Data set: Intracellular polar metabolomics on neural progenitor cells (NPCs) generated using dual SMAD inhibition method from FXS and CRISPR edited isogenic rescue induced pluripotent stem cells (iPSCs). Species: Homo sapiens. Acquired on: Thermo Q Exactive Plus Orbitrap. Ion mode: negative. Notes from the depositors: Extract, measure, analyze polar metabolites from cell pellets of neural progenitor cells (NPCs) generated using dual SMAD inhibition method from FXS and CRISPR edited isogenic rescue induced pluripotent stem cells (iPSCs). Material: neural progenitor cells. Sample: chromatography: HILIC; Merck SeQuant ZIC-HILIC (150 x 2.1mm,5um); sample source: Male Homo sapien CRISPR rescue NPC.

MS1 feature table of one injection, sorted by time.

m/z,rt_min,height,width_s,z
211.061,2.32,9.0e4,7,-
181.061,2.32,8.6e4,6,-
227.068,2.32,8.5e4,4,-
174.022,2.34,3.5e5,30,-
207.011,2.34,2.3e5,10,-
167.034,2.34,1.5e5,27,-
136.998,2.34,9.8e4,10,-
87.007,2.37,7.7e5,58,-
721.400,2.37,1.5e5,6,-
153.055,2.37,1.4e5,46,-
195.066,2.37,1.3e5,10,-
127.075,2.37,1.1e5,6,-
367.155,2.37,1.0e5,7,-
76.003,2.39,2.5e5,9,-
215.092,2.39,2.0e5,11,-
285.126,2.39,1.3e5,6,1
170.046,2.39,1.2e5,26,-
154.086,2.39,1.2e5,18,-
199.097,2.39,1.1e5,9,-
187.097,2.39,9.8e4,10,-
301.121,2.39,1.0e5,9,1
115.075,2.41,8.4e5,17,-
556.234,2.41,6.1e5,5,1
171.102,2.41,2.6e5,17,-
149.060,2.41,1.9e5,9,-
157.086,2.41,1.4e5,23,-
236.093,2.41,1.3e5,7,-
111.044,2.41,1.3e5,9,-
175.080,2.41,1.2e5,20,-
185.111,2.41,8.9e4,23,-
524.208,2.42,1.9e5,6,1
309.102,2.42,1.8e5,6,1
554.218,2.42,1.2e5,7,1
134.041,2.44,4.0e5,10,-
283.119,2.44,2.5e5,10,1
213.963,2.44,1.4e5,7,-
100.984,2.44,1.2e5,6,-
254.698,2.44,1.1e5,4,-
143.070,2.44,1.1e5,11,-
202.108,2.44,9.4e4,7,-
